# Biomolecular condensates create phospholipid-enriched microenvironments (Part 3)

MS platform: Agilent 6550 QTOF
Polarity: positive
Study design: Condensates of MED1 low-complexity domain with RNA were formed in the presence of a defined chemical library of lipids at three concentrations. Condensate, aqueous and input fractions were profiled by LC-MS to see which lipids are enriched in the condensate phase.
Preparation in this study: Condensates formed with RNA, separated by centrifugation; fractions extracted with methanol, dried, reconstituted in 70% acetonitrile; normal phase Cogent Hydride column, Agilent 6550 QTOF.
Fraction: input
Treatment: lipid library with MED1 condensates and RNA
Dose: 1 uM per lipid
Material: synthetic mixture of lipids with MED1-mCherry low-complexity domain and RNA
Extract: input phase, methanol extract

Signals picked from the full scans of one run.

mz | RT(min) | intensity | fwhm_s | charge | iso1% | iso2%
343.111 | 12.08 | 1.8e4 | 142 | - | - | -
379.183 | 12.08 | 1.4e4 | 84 | - | - | -
367.171 | 12.11 | 9.0e3 | 11 | - | - | -
186.088 | 12.16 | 1.8e4 | 19 | - | - | -
201.135 | 12.20 | 1.9e4 | 12 | - | - | -
680.928 | 12.21 | 1.4e4 | 14 | - | - | -
353.235 | 12.23 | 1.2e4 | 127 | - | - | -
282.229 | 12.25 | 2.4e4 | 12 | - | - | -
183.149 | 12.25 | 2.1e4 | 13 | - | - | -
680.425 | 12.26 | 2.0e4 | 19 | - | - | -
336.236 | 12.40 | 1.1e4 | 89 | - | - | -
213.159 | 12.41 | 1.1e4 | 5 | - | - | -
702.439 | 12.43 | 1.5e4 | 14 | 2 | 71 | -
279.206 | 12.49 | 1.7e4 | 140 | - | - | -
185.141 | 12.53 | 1.2e4 | 8 | - | - | -
420.332 | 12.61 | 1.0e4 | 47 | - | - | -
209.190 | 12.64 | 1.1e4 | 19 | - | - | -
241.216 | 12.66 | 9.9e3 | 10 | - | - | -
724.452 | 12.68 | 1.1e4 | 8 | - | - | -
252.240 | 12.76 | 1.2e4 | 73 | - | - | -
171.125 | 12.84 | 2.8e4 | 12 | - | - | -
922.010 | 12.88 | 1.2e4 | 63 | - | - | -
278.192 | 13.04 | 1.8e4 | 136 | - | - | -
269.138 | 13.06 | 1.1e4 | 27 | - | - | -
209.153 | 13.06 | 1.0e4 | 13 | - | - | -
263.236 | 13.12 | 1.3e4 | 117 | - | - | -
138.091 | 13.16 | 1.3e4 | 99 | - | - | -
922.010 | 13.22 | 9.4e3 | 18 | - | - | -
309.206 | 13.44 | 1.4e4 | 54 | - | - | -
138.091 | 13.64 | 1.2e4 | 7 | - | - | -
161.096 | 13.65 | 1.2e4 | 93 | - | - | -
203.105 | 13.73 | 2.3e4 | 335 | - | - | -
323.135 | 13.85 | 3.0e4 | 331 | - | - | -
309.206 | 13.87 | 1.4e4 | 5 | - | - | -
398.074 | 14.02 | 2.6e4 | 19 | - | - | -
279.205 | 14.12 | 1.3e4 | 20 | - | - | -
291.266 | 14.12 | 1.1e4 | 15 | - | - | -
331.047 | 14.12 | 1.0e4 | 8 | - | - | -
449.147 | 14.15 | 2.8e4 | 21 | - | - | -
42.032 | 14.15 | 2.7e4 | 21 | - | - | -
449.276 | 14.20 | 1.7e4 | 17 | - | - | -
83.060 | 14.20 | 1.2e4 | 10 | - | - | -
58.064 | 14.21 | 1.9e4 | 14 | - | - | -
555.318 | 14.21 | 1.3e4 | 16 | - | - | -
481.302 | 14.21 | 1.3e4 | 11 | - | - | -
252.240 | 14.23 | 1.2e4 | 18 | - | - | -
138.091 | 14.28 | 1.3e4 | 19 | - | - | -
279.160 | 14.36 | 1.7e4 | 195 | - | - | -
309.206 | 14.46 | 1.7e4 | 33 | - | - | -
235.170 | 14.51 | 1.6e4 | 215 | - | - | -
147.113 | 14.74 | 2.4e4 | 12 | - | - | -
309.206 | 15.24 | 1.9e4 | 22 | - | - | -
261.108 | 15.32 | 2.2e4 | 226 | - | - | -
306.130 | 15.39 | 2.9e4 | 143 | - | - | -
131.081 | 15.74 | 2.7e4 | 95 | - | - | -
119.082 | 15.82 | 2.8e4 | 14 | - | - | -
296.105 | 16.48 | 9.7e3 | 16 | - | - | -
185.164 | 16.56 | 1.4e4 | 34 | - | - | -
313.195 | 16.66 | 6.6e3 | 4 | - | - | -
269.247 | 16.66 | 6.4e3 | 7 | - | - | -
173.091 | 16.73 | 7.6e3 | 129 | - | - | -
309.168 | 16.80 | 6.8e3 | 15 | - | - | -
227.159 | 16.81 | 6.4e3 | 90 | - | - | -
255.232 | 16.83 | 6.3e3 | 11 | - | - | -
327.258 | 16.84 | 5.9e3 | 16 | - | - | -
332.104 | 16.86 | 1.1e4 | 44 | - | - | -
407.073 | 16.88 | 1.0e4 | 41 | - | - | -
411.285 | 16.88 | 6.1e3 | 5 | - | - | -
313.195 | 17.01 | 5.9e3 | 35 | - | - | -
177.088 | 17.03 | 8.0e3 | 51 | - | - | -
412.281 | 17.04 | 1.4e4 | 58 | - | - | -
379.183 | 17.04 | 1.2e4 | 41 | - | - | -
652.137 | 17.04 | 6.6e3 | 108 | - | - | -
413.274 | 17.06 | 5.5e3 | 87 | - | - | -
651.135 | 17.13 | 2.4e4 | 151 | - | - | -
328.112 | 17.13 | 1.7e4 | 58 | - | - | -
345.117 | 17.16 | 1.5e4 | 58 | - | - | -
368.096 | 17.18 | 7.7e3 | 106 | - | - | -
473.265 | 17.19 | 8.7e3 | 129 | - | - | -
335.180 | 17.27 | 8.3e3 | 14 | - | - | -
213.149 | 17.27 | 5.0e3 | 25 | - | - | -
129.066 | 17.27 | 4.3e3 | 39 | - | - | -
185.160 | 17.29 | 4.5e3 | 23 | - | - | -
102.055 | 17.29 | 3.7e3 | 77 | - | - | -
987.189 | 17.29 | 3.7e3 | 40 | - | - | -
355.227 | 17.29 | 2.9e3 | 13 | - | - | -
60.044 | 17.31 | 6.0e3 | 95 | - | - | -
219.102 | 17.31 | 3.2e3 | 11 | - | - | -
638.100 | 17.32 | 4.0e3 | 29 | - | - | -
704.046 | 17.34 | 7.5e3 | 44 | - | - | -
371.318 | 17.34 | 4.1e3 | 80 | - | - | -
223.126 | 17.36 | 4.4e3 | 6 | - | - | -
208.171 | 17.36 | 3.9e3 | 67 | - | - | -
399.320 | 17.36 | 3.8e3 | 37 | - | - | -
226.190 | 17.38 | 3.2e3 | 11 | - | - | -
263.125 | 17.38 | 2.9e3 | 10 | - | - | -
314.239 | 17.38 | 2.9e3 | 9 | - | - | -
302.020 | 17.39 | 6.4e3 | 40 | - | - | -
251.165 | 17.39 | 3.7e3 | 12 | - | - | -
345.201 | 17.39 | 3.3e3 | 21 | - | - | -
243.165 | 17.39 | 3.1e3 | 17 | - | - | -
331.041 | 17.41 | 3.1e3 | 9 | - | - | -
400.254 | 17.41 | 2.5e3 | 35 | - | - | -
401.211 | 17.41 | 2.5e3 | 20 | - | - | -
643.168 | 17.41 | 2.2e3 | 14 | - | - | -
229.143 | 17.42 | 4.0e3 | 66 | - | - | -
357.313 | 17.42 | 2.5e3 | 7 | - | - | -
314.270 | 17.42 | 2.1e3 | 6 | - | - | -
347.013 | 17.44 | 2.3e4 | 45 | 1 | 22 | -
660.082 | 17.44 | 5.8e3 | 40 | - | - | -
313.274 | 17.44 | 4.6e3 | 19 | - | - | -
341.307 | 17.44 | 3.0e3 | 18 | - | - | -
285.133 | 17.44 | 2.5e3 | 6 | - | - | -
712.993 | 17.44 | 2.3e3 | 15 | - | - | -
257.114 | 17.44 | 2.1e3 | 11 | - | - | -
349.233 | 17.44 | 1.9e3 | 6 | - | - | -
682.064 | 17.46 | 6.4e3 | 39 | - | - | -
734.975 | 17.46 | 2.5e3 | 15 | - | - | -
292.275 | 17.46 | 2.3e3 | 6 | - | - | -
382.242 | 17.46 | 2.3e3 | 19 | - | - | -
361.199 | 17.46 | 2.2e3 | 11 | - | - | -
344.015 | 17.47 | 1.0e4 | 45 | - | - | -
726.028 | 17.47 | 8.7e3 | 42 | 1 | 34 | -
281.248 | 17.47 | 3.2e3 | 64 | - | - | -
239.090 | 17.47 | 2.8e3 | 28 | - | - | -
308.187 | 17.47 | 2.8e3 | 7 | - | - | -
321.202 | 17.47 | 2.6e3 | 4 | - | - | -
301.250 | 17.47 | 2.1e3 | 14 | - | - | -
211.170 | 17.47 | 2.0e3 | 6 | - | - | -
262.143 | 17.47 | 1.7e3 | 9 | - | - | -
368.995 | 17.49 | 1.1e4 | 43 | - | - | -
273.219 | 17.49 | 3.6e3 | 15 | - | - | -
748.483 | 17.49 | 2.9e3 | 66 | - | - | -
323.257 | 17.49 | 2.5e3 | 19 | - | - | -
246.170 | 17.49 | 2.0e3 | 8 | - | - | -
356.320 | 17.49 | 1.9e3 | 10 | - | - | -
365.996 | 17.51 | 5.4e3 | 33 | - | - | -
275.171 | 17.51 | 3.3e3 | 5 | - | - | -
487.303 | 17.51 | 3.1e3 | 68 | - | - | -
357.202 | 17.51 | 2.7e3 | 6 | - | - | -
181.085 | 17.52 | 2.4e3 | 7 | - | - | -
256.262 | 17.52 | 2.0e3 | 7 | - | - | -
123.081 | 17.52 | 2.0e3 | 4 | - | - | -
507.943 | 17.54 | 7.7e3 | 41 | - | - | -
295.152 | 17.54 | 5.7e3 | 10 | - | - | -
301.217 | 17.54 | 4.7e3 | 17 | - | - | -
247.226 | 17.54 | 4.2e3 | 12 | - | - | -
238.142 | 17.54 | 3.8e3 | 8 | - | - | -
349.306 | 17.54 | 3.8e3 | 72 | - | - | -
264.243 | 17.54 | 3.0e3 | 21 | - | - | -
474.269 | 17.54 | 2.8e3 | 64 | - | - | -
235.203 | 17.54 | 2.8e3 | 18 | - | - | -
286.239 | 17.54 | 2.5e3 | 5 | - | - | -
335.130 | 17.56 | 4.8e3 | 11 | - | - | -
324.002 | 17.56 | 3.5e3 | 43 | - | - | -
256.192 | 17.56 | 3.2e3 | 38 | - | - | -
259.166 | 17.56 | 2.9e3 | 23 | - | - | -
331.259 | 17.56 | 2.3e3 | 20 | - | - | -
289.214 | 17.56 | 2.2e3 | 4 | - | - | -
171.102 | 17.56 | 1.7e3 | 6 | - | - | -
269.174 | 17.57 | 6.0e3 | 38 | - | - | -
247.224 | 17.57 | 3.6e3 | 20 | - | - | -
273.178 | 17.57 | 3.2e3 | 26 | - | - | -
289.106 | 17.57 | 2.9e3 | 24 | - | - | -
319.261 | 17.57 | 2.6e3 | 48 | - | - | -
427.353 | 17.57 | 2.5e3 | 16 | - | - | -
1031.153 | 17.57 | 2.5e3 | 30 | - | - | -
155.107 | 17.57 | 2.4e3 | 31 | - | - | -
218.139 | 17.57 | 2.2e3 | 17 | - | - | -
303.226 | 17.57 | 2.1e3 | 10 | - | - | -
155.072 | 17.57 | 1.9e3 | 17 | - | - | -
377.217 | 17.57 | 1.7e3 | 8 | - | - | -
391.284 | 17.59 | 4.4e3 | 74 | - | - | -
387.978 | 17.59 | 3.4e3 | 35 | - | - | -
1009.171 | 17.59 | 3.2e3 | 66 | - | - | -
471.976 | 17.59 | 2.4e3 | 26 | - | - | -
275.236 | 17.59 | 2.1e3 | 5 | - | - | -
300.254 | 17.59 | 1.8e3 | 6 | - | - | -
275.126 | 17.61 | 3.4e3 | 15 | - | - | -
331.221 | 17.61 | 3.0e3 | 26 | - | - | -
385.132 | 17.61 | 2.6e3 | 31 | - | - | -
286.208 | 17.61 | 2.3e3 | 13 | - | - | -
455.062 | 17.61 | 1.8e3 | 6 | - | - | -
748.010 | 17.62 | 5.7e3 | 42 | - | - | -
740.062 | 17.62 | 3.0e3 | 62 | - | - | -
285.133 | 17.62 | 2.5e3 | 7 | - | - | -
261.221 | 17.62 | 2.4e3 | 15 | - | - | -
275.197 | 17.62 | 2.4e3 | 13 | - | - | -
208.133 | 17.62 | 2.3e3 | 19 | - | - | -
115.086 | 17.62 | 2.2e3 | 12 | - | - | -
137.096 | 17.62 | 2.1e3 | 16 | - | - | -
1062.083 | 17.62 | 1.9e3 | 8 | - | - | -
355.223 | 17.64 | 3.0e3 | 24 | - | - | -
369.996 | 17.64 | 2.9e3 | 30 | - | - | -
145.098 | 17.64 | 2.9e3 | 32 | - | - | -
195.066 | 17.64 | 2.5e3 | 19 | - | - | -
292.279 | 17.64 | 2.4e3 | 6 | - | - | -
175.111 | 17.66 | 2.6e3 | 16 | - | - | -
271.002 | 17.66 | 1.9e3 | 6 | - | - | -
324.273 | 17.66 | 1.9e3 | 7 | - | - | -
769.992 | 17.67 | 3.2e3 | 42 | - | - | -
365.255 | 17.67 | 2.6e3 | 22 | - | - | -
266.183 | 17.67 | 2.2e3 | 14 | - | - | -
529.925 | 17.67 | 1.8e3 | 6 | - | - | -
413.191 | 17.69 | 2.4e3 | 48 | - | - | -
280.207 | 17.71 | 2.9e3 | 19 | - | - | -
227.128 | 17.71 | 2.7e3 | 27 | - | - | -
349.234 | 17.71 | 2.6e3 | 22 | - | - | -
243.169 | 17.71 | 2.3e3 | 8 | - | - | -
134.100 | 17.71 | 2.3e3 | 7 | - | - | -
385.340 | 17.71 | 2.1e3 | 19 | - | - | -
120.987 | 17.72 | 6.2e3 | 66 | - | - | -
367.000 | 17.72 | 3.5e3 | 49 | - | - | -
355.323 | 17.72 | 2.3e3 | 10 | - | - | -
300.939 | 17.72 | 2.1e3 | 13 | - | - | -
381.165 | 17.74 | 1.2e4 | 83 | - | - | -
281.137 | 17.74 | 4.8e3 | 78 | - | - | -
361.046 | 17.74 | 2.7e3 | 30 | - | - | -
210.156 | 17.74 | 2.5e3 | 14 | - | - | -
133.097 | 17.75 | 2.6e4 | 25 | - | - | -
307.300 | 17.75 | 7.1e3 | 12 | - | - | -
251.162 | 17.75 | 5.1e3 | 66 | - | - | -
485.011 | 17.75 | 3.5e3 | 36 | - | - | -
373.232 | 17.75 | 1.7e3 | 4 | - | - | -
62.981 | 17.77 | 5.1e3 | 65 | - | - | -
421.332 | 17.77 | 2.5e3 | 26 | - | - | -
207.137 | 17.77 | 2.1e3 | 24 | - | - | -
290.146 | 17.77 | 2.0e3 | 7 | - | - | -
176.139 | 17.79 | 8.9e3 | 109 | - | - | -
245.187 | 17.79 | 2.5e3 | 32 | - | - | -
363.287 | 17.79 | 2.5e3 | 23 | - | - | -
387.284 | 17.79 | 2.3e3 | 44 | - | - | -
643.168 | 17.79 | 1.9e3 | 8 | - | - | -
443.341 | 17.79 | 1.9e3 | 14 | - | - | -
256.264 | 17.79 | 1.6e3 | 10 | - | - | -
339.066 | 17.80 | 5.4e3 | 79 | - | - | -
271.199 | 17.80 | 3.7e3 | 66 | - | - | -
345.201 | 17.80 | 3.0e3 | 16 | - | - | -
463.168 | 17.80 | 2.1e3 | 27 | - | - | -
319.153 | 17.80 | 1.8e3 | 12 | - | - | -
425.290 | 17.82 | 1.4e4 | 131 | - | - | -
351.003 | 17.82 | 1.3e4 | 50 | - | - | -
403.008 | 17.82 | 1.2e4 | 58 | - | - | -
105.996 | 17.82 | 8.1e3 | 58 | - | - | -
433.005 | 17.82 | 4.4e3 | 44 | - | - | -
257.115 | 17.82 | 3.0e3 | 47 | - | - | -
233.189 | 17.82 | 2.7e3 | 38 | - | - | -
220.934 | 17.82 | 2.6e3 | 42 | - | - | -
243.164 | 17.82 | 2.4e3 | 9 | - | - | -
271.003 | 17.82 | 2.0e3 | 13 | - | - | -
241.106 | 17.82 | 1.9e3 | 6 | - | - | -
340.216 | 17.84 | 3.6e3 | 16 | - | - | -
243.195 | 17.84 | 3.5e3 | 64 | - | - | -
259.168 | 17.84 | 2.7e3 | 11 | - | - | -
455.063 | 17.84 | 2.7e3 | 35 | - | - | -
197.118 | 17.84 | 2.5e3 | 13 | - | - | -
319.185 | 17.84 | 2.3e3 | 6 | - | - | -
355.150 | 17.85 | 1.8e4 | 87 | - | - | -
313.064 | 17.85 | 4.1e3 | 59 | - | - | -
437.153 | 17.85 | 4.0e3 | 55 | - | - | -
259.162 | 17.85 | 2.7e3 | 10 | - | - | -
303.228 | 17.85 | 2.6e3 | 58 | - | - | -
313.236 | 17.87 | 1.2e4 | 140 | 1 | 25 | -
360.046 | 17.87 | 1.1e4 | 102 | - | - | -
296.210 | 17.87 | 5.8e3 | 65 | - | - | -
199.170 | 17.87 | 5.2e3 | 57 | - | - | -
273.180 | 17.87 | 4.2e3 | 6 | - | - | -
286.208 | 17.87 | 2.9e3 | 19 | - | - | -
365.259 | 17.87 | 2.6e3 | 9 | - | - | -
455.312 | 17.87 | 2.4e3 | 6 | - | - | -
260.187 | 17.87 | 2.0e3 | 10 | - | - | -
716.493 | 17.89 | 5.1e3 | 76 | - | - | -
375.215 | 17.89 | 3.8e3 | 70 | - | - | -
318.915 | 17.89 | 3.2e3 | 17 | - | - | -
243.937 | 17.89 | 2.7e3 | 45 | - | - | -
451.231 | 17.89 | 1.9e3 | 31 | - | - | -
335.127 | 17.90 | 4.6e3 | 29 | - | - | -
273.215 | 17.90 | 3.7e3 | 20 | - | - | -
576.973 | 17.90 | 2.8e3 | 60 | - | - | -
598.956 | 17.90 | 2.2e3 | 12 | - | - | -
155.074 | 17.90 | 1.8e3 | 6 | - | - | -
191.143 | 17.90 | 1.8e3 | 22 | - | - | -
226.988 | 17.92 | 1.0e4 | 58 | - | - | -
297.240 | 17.92 | 9.6e3 | 107 | - | - | -
397.160 | 17.92 | 8.3e3 | 74 | - | - | -
270.002 | 17.92 | 8.1e3 | 49 | - | - | -
374.063 | 17.92 | 5.8e3 | 59 | - | - | -
429.186 | 17.92 | 5.6e3 | 68 | - | - | -
154.975 | 17.92 | 4.6e3 | 65 | - | - | -
289.245 | 17.92 | 3.7e3 | 15 | - | - | -
321.204 | 17.92 | 3.6e3 | 55 | - | - | -
463.029 | 17.92 | 3.5e3 | 53 | - | - | -
711.408 | 17.92 | 3.3e3 | 64 | - | - | -
356.153 | 17.92 | 3.3e3 | 61 | - | - | -
195.066 | 17.92 | 2.8e3 | 25 | - | - | -
217.120 | 17.92 | 2.8e3 | 9 | - | - | -
554.992 | 17.92 | 2.2e3 | 17 | - | - | -
285.206 | 17.94 | 1.2e4 | 143 | - | - | -
187.999 | 17.94 | 8.4e3 | 60 | - | - | -
153.063 | 17.94 | 6.9e3 | 82 | - | - | -
696.101 | 17.94 | 4.5e3 | 73 | - | - | -
257.210 | 17.94 | 3.5e3 | 67 | - | - | -
298.205 | 17.94 | 2.5e3 | 15 | - | - | -
349.271 | 17.95 | 3.3e3 | 55 | - | - | -
304.965 | 17.95 | 3.1e3 | 31 | - | - | -
471.057 | 17.95 | 2.3e3 | 12 | - | - | -
336.078 | 17.95 | 2.0e3 | 8 | - | - | -
356.314 | 17.95 | 1.9e3 | 11 | - | - | -
309.171 | 17.97 | 6.4e3 | 55 | - | - | -
240.918 | 17.97 | 4.5e3 | 62 | - | - | -
783.026 | 17.97 | 4.0e3 | 62 | - | - | -
501.006 | 17.97 | 4.0e3 | 51 | - | - | -
300.939 | 17.97 | 2.7e3 | 30 | - | - | -
314.271 | 17.97 | 2.3e3 | 8 | - | - | -
295.261 | 17.97 | 2.2e3 | 35 | - | - | -
218.937 | 17.99 | 1.8e4 | 84 | - | - | -
248.134 | 17.99 | 1.7e4 | 105 | - | - | -
717.080 | 17.99 | 1.2e4 | 99 | 1 | 29 | -
76.997 | 17.99 | 1.2e4 | 81 | - | - | -
299.222 | 17.99 | 7.6e3 | 20 | - | - | -
263.199 | 17.99 | 5.4e3 | 77 | - | - | -
761.044 | 17.99 | 5.4e3 | 64 | - | - | -
261.222 | 17.99 | 3.8e3 | 23 | - | - | -
273.177 | 17.99 | 3.5e3 | 11 | - | - | -
289.106 | 17.99 | 3.4e3 | 38 | - | - | -
386.259 | 17.99 | 2.9e3 | 44 | - | - | -
162.941 | 17.99 | 2.5e3 | 8 | - | - | -
262.145 | 17.99 | 2.0e3 | 7 | - | - | -
373.060 | 18.00 | 3.0e4 | 84 | - | - | -
327.255 | 18.00 | 9.0e3 | 122 | - | - | -
419.241 | 18.00 | 7.0e3 | 63 | - | - | -
680.422 | 18.00 | 6.1e3 | 61 | - | - | -
709.114 | 18.00 | 4.7e3 | 74 | - | - | -
477.045 | 18.00 | 4.0e3 | 51 | - | - | -
386.265 | 18.00 | 2.8e3 | 8 | - | - | -
319.186 | 18.00 | 2.5e3 | 14 | - | - | -
292.273 | 18.00 | 2.4e3 | 22 | - | - | -
207.137 | 18.00 | 2.4e3 | 6 | - | - | -
306.264 | 18.00 | 2.4e3 | 8 | - | - | -
361.045 | 18.00 | 2.2e3 | 10 | - | - | -
241.004 | 18.02 | 9.4e3 | 57 | - | - | -
289.142 | 18.02 | 8.8e3 | 92 | - | - | -
382.169 | 18.02 | 3.3e3 | 63 | - | - | -
300.222 | 18.02 | 2.3e3 | 14 | - | - | -
353.082 | 18.02 | 2.2e3 | 17 | - | - | -
244.933 | 18.04 | 8.8e3 | 91 | - | - | -
291.230 | 18.04 | 6.1e3 | 84 | - | - | -
128.953 | 18.04 | 5.6e3 | 68 | - | - | -
665.150 | 18.04 | 5.2e3 | 87 | - | - | -
376.211 | 18.04 | 5.1e3 | 87 | - | - | -
341.276 | 18.04 | 5.1e3 | 31 | - | - | -
167.079 | 18.04 | 4.9e3 | 75 | - | - | -
285.241 | 18.04 | 4.8e3 | 63 | - | - | -
258.949 | 18.04 | 4.3e3 | 64 | - | - | -
144.985 | 18.04 | 3.4e3 | 61 | - | - | -
141.065 | 18.04 | 3.3e3 | 56 | - | - | -
331.222 | 18.04 | 3.1e3 | 13 | - | - | -
219.936 | 18.04 | 2.6e3 | 33 | - | - | -
65.018 | 18.04 | 2.5e3 | 5 | - | - | -
275.167 | 18.05 | 3.6e3 | 58 | - | - | -
259.166 | 18.05 | 3.3e3 | 26 | - | - | -
339.155 | 18.05 | 3.3e3 | 60 | - | - | -
211.170 | 18.05 | 2.6e3 | 29 | - | - | -
361.198 | 18.05 | 2.6e3 | 37 | - | - | -
301.250 | 18.05 | 2.5e3 | 9 | - | - | -
179.143 | 18.05 | 2.2e3 | 7 | - | - | -
395.042 | 18.07 | 1.1e4 | 66 | - | - | -
284.993 | 18.07 | 7.0e3 | 55 | - | - | -
387.075 | 18.07 | 5.5e3 | 64 | - | - | -
197.117 | 18.07 | 2.0e3 | 12 | - | - | -
739.062 | 18.09 | 8.6e3 | 83 | - | - | -
159.001 | 18.09 | 7.0e3 | 65 | - | - | -
305.246 | 18.09 | 4.5e3 | 75 | - | - | -
259.017 | 18.09 | 4.2e3 | 55 | - | - | -
203.143 | 18.09 | 3.0e3 | 61 | - | - | -
217.119 | 18.09 | 2.5e3 | 10 | - | - | -
239.088 | 18.09 | 2.4e3 | 13 | - | - | -
280.246 | 18.09 | 2.3e3 | 11 | - | - | -
429.328 | 18.09 | 2.1e3 | 16 | - | - | -
673.116 | 18.10 | 1.8e4 | 138 | - | - | -
365.094 | 18.10 | 1.3e4 | 113 | - | - | -
300.885 | 18.10 | 4.6e3 | 59 | - | - | -
217.105 | 18.10 | 4.4e3 | 72 | - | - | -
222.962 | 18.10 | 2.8e3 | 10 | - | - | -
215.163 | 18.10 | 2.7e3 | 39 | - | - | -
345.276 | 18.10 | 2.4e3 | 7 | - | - | -
260.187 | 18.10 | 2.0e3 | 5 | - | - | -
455.313 | 18.10 | 2.0e3 | 9 | - | - | -
387.323 | 18.10 | 1.9e3 | 10 | - | - | -
140.959 | 18.12 | 1.1e4 | 76 | - | - | -
299.256 | 18.12 | 4.7e3 | 32 | - | - | -
140.068 | 18.12 | 4.7e3 | 54 | - | - | -
479.024 | 18.12 | 4.3e3 | 62 | - | - | -
323.256 | 18.12 | 3.2e3 | 45 | - | - | -
363.178 | 18.14 | 1.2e4 | 100 | - | - | -
332.185 | 18.14 | 1.2e4 | 109 | - | - | -
223.128 | 18.14 | 5.5e3 | 72 | - | - | -
88.978 | 18.14 | 5.1e3 | 58 | - | - | -
184.968 | 18.14 | 4.7e3 | 65 | - | - | -
238.143 | 18.14 | 4.6e3 | 48 | - | - | -
